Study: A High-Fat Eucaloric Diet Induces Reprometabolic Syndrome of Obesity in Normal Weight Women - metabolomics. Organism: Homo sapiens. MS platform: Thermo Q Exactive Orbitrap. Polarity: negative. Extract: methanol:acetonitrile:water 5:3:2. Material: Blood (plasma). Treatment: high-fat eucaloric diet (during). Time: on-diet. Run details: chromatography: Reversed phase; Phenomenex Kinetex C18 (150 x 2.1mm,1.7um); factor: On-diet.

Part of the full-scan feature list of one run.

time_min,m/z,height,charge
1.30,116.914,1.2e4,-
1.30,236.878,8.8e3,-
1.30,114.038,2.2e4,-
1.30,226.999,1.1e4,-
1.30,87.027,8.6e3,-
1.31,76.969,2.1e5,-
1.31,90.018,6.9e4,-
1.31,116.923,6.8e4,-
1.31,116.924,5.8e4,-
1.31,122.974,4.8e4,-
1.31,107.049,4.3e4,-
1.31,174.961,3.1e4,-
1.31,196.885,3.0e4,-
1.31,96.983,3.0e4,-
1.31,116.961,2.7e4,-
1.31,155.946,2.5e4,-
1.31,106.013,2.4e4,-
1.31,104.017,2.2e4,-
1.31,79.956,2.1e4,-
1.31,113.071,1.8e4,-
1.31,67.029,1.7e4,-
1.31,141.988,1.7e4,-
1.31,242.911,1.7e4,-
1.31,144.040,1.4e4,-
1.31,168.910,1.3e4,-
1.31,293.892,1.3e4,-
1.31,183.934,1.1e4,-
1.31,173.046,9.9e3,-
1.31,219.852,9.9e3,-
1.31,207.105,9.6e3,-
1.32,123.030,1.4e4,-
1.33,80.000,1.0e4,-
1.33,72.992,1.1e5,-
1.33,116.893,1.4e4,-
1.36,88.987,9.6e4,-
1.36,116.924,4.9e4,-
1.36,152.886,9.9e3,-
1.36,169.086,8.6e3,-
1.37,94.982,1.9e4,-
1.37,76.957,1.2e4,-
1.37,123.008,1.1e4,-
1.37,140.939,9.7e3,-
1.37,112.026,9.4e3,-
1.38,72.992,1.2e5,-
1.38,194.939,9.5e4,-
1.38,272.884,8.7e4,-
1.38,300.913,3.2e4,-
1.38,234.932,2.2e4,-
1.38,254.907,2.1e4,-
1.38,200.910,2.0e4,-
1.38,273.884,1.7e4,-
1.39,240.945,1.5e5,-
1.39,156.954,1.2e5,-
1.39,176.983,1.2e5,-
1.39,156.920,1.2e5,-
1.39,138.909,6.7e4,-
1.39,152.938,5.2e4,-
1.39,178.962,4.5e4,-
1.39,200.944,4.3e4,-
1.39,180.926,4.0e4,-
1.39,254.961,3.7e4,-
1.39,198.965,3.7e4,-
1.39,118.941,3.2e4,-
1.39,256.847,3.1e4,-
1.39,222.927,3.0e4,-
1.39,164.956,2.2e4,-
1.39,220.913,2.0e4,-
1.39,136.969,2.0e4,-
1.39,174.920,1.8e4,-
1.39,216.888,1.4e4,-
1.39,157.920,1.3e4,-
1.39,322.895,1.3e4,-
1.39,164.947,1.2e4,-
1.39,242.942,1.2e4,-
1.39,115.002,1.2e4,-
1.39,234.898,1.1e4,-
1.39,195.939,1.0e4,-
1.39,110.969,9.9e3,-
1.39,167.057,9.8e3,-
1.39,124.002,8.6e3,-
1.40,162.959,2.1e5,-
1.40,100.984,1.5e5,-
1.40,228.932,1.1e5,-
1.40,188.939,8.8e4,-
1.40,178.902,7.3e4,-
1.40,150.961,6.0e4,-
1.40,204.970,6.0e4,-
1.40,244.875,4.2e4,-
1.40,166.957,3.5e4,-
1.40,122.966,3.4e4,-
1.40,270.943,2.3e4,-
1.40,272.922,1.9e4,-
1.40,136.014,1.8e4,-
1.40,368.901,1.6e4,-
1.40,115.000,1.5e4,-
1.40,322.949,1.4e4,-
1.40,164.977,1.2e4,-
1.40,185.949,1.1e4,-
1.40,116.979,1.1e4,-
1.41,184.949,2.6e5,-
1.41,206.898,1.9e5,-
1.41,256.927,1.6e5,-
1.41,230.955,1.6e5,-
1.41,102.955,1.3e5,-
1.41,232.966,1.2e5,-
1.41,144.922,9.7e4,-
1.41,168.972,6.6e4,-
1.41,163.967,6.5e4,-
1.41,296.920,6.3e4,-
1.41,208.921,5.2e4,-
1.41,262.928,4.7e4,-
1.41,330.915,4.5e4,-
1.41,308.933,4.5e4,-
1.41,112.980,4.3e4,-
1.41,246.891,4.1e4,-
1.41,294.904,3.9e4,-
1.41,272.959,3.9e4,-
1.41,144.974,3.8e4,-
1.41,224.942,3.7e4,-
1.41,276.909,3.2e4,-
1.41,244.971,2.7e4,-
1.41,230.948,2.7e4,-
1.41,140.980,2.7e4,-
1.41,186.929,2.6e4,-
1.41,207.898,2.5e4,-
1.41,182.988,2.3e4,-
1.41,338.930,2.2e4,-
1.41,390.883,1.9e4,-
1.41,142.948,1.8e4,-
1.41,241.945,1.7e4,-
1.41,210.918,1.7e4,-
1.41,116.971,1.7e4,-
1.41,185.915,1.5e4,-
1.41,124.982,1.5e4,-
1.41,202.960,1.4e4,-
1.41,248.914,1.4e4,-
1.41,116.053,1.3e4,-
1.41,196.869,1.3e4,-
1.41,116.893,1.2e4,-
1.41,288.901,1.2e4,-
1.41,154.995,1.2e4,-
1.41,140.977,1.1e4,-
1.41,127.075,1.1e4,-
1.41,258.943,3.0e5,1
1.41,184.915,1.3e5,-
1.41,324.915,1.2e5,-
1.41,128.979,9.8e4,-
1.41,232.925,8.6e4,-
1.41,274.886,7.4e4,-
1.41,392.902,5.7e4,-
1.41,252.938,5.0e4,-
1.41,112.981,4.2e4,-
1.41,340.946,3.2e4,-
1.41,364.907,2.7e4,-
1.41,320.925,2.7e4,-
1.41,398.903,2.6e4,-
1.41,432.895,1.7e4,-
1.41,178.957,1.1e4,-
1.41,204.903,9.7e3,-
1.42,326.930,1.7e5,-
1.42,300.953,9.0e4,-
1.42,466.891,2.1e4,-
1.42,376.921,1.7e4,-
1.42,500.882,1.6e4,-
1.42,156.975,1.4e4,-
1.42,254.917,1.2e4,-
1.43,394.918,1.2e5,-
1.43,408.934,3.0e4,-
1.43,170.943,2.3e4,-
1.43,252.904,2.2e4,-
1.43,278.924,2.2e4,-
1.43,528.877,4.6e4,-
1.43,460.890,4.2e4,-
1.43,320.891,3.1e4,-
1.43,157.011,3.0e4,-
1.43,568.870,1.9e4,-
1.43,93.990,1.8e4,-
1.43,246.945,1.7e4,-
1.43,636.857,1.7e4,-
1.43,534.877,1.6e4,-
1.43,158.006,1.4e4,-
1.43,412.884,1.0e4,-
1.43,382.866,9.4e3,-
1.44,462.906,1.1e5,-
1.44,229.019,4.0e4,-
1.44,298.943,3.3e4,-
1.44,476.921,2.7e4,-
1.44,344.896,1.7e4,-
1.44,331.959,1.1e4,-
1.45,424.929,2.6e5,1
1.45,370.957,1.8e5,-
1.45,368.941,1.1e5,-
1.45,530.893,8.3e4,-
1.45,342.873,5.9e4,-
1.45,171.002,5.9e4,-
1.45,596.865,5.2e4,-
1.45,104.953,4.6e4,-
1.45,732.840,3.8e4,-
1.45,129.975,3.7e4,-
1.45,410.861,3.4e4,-
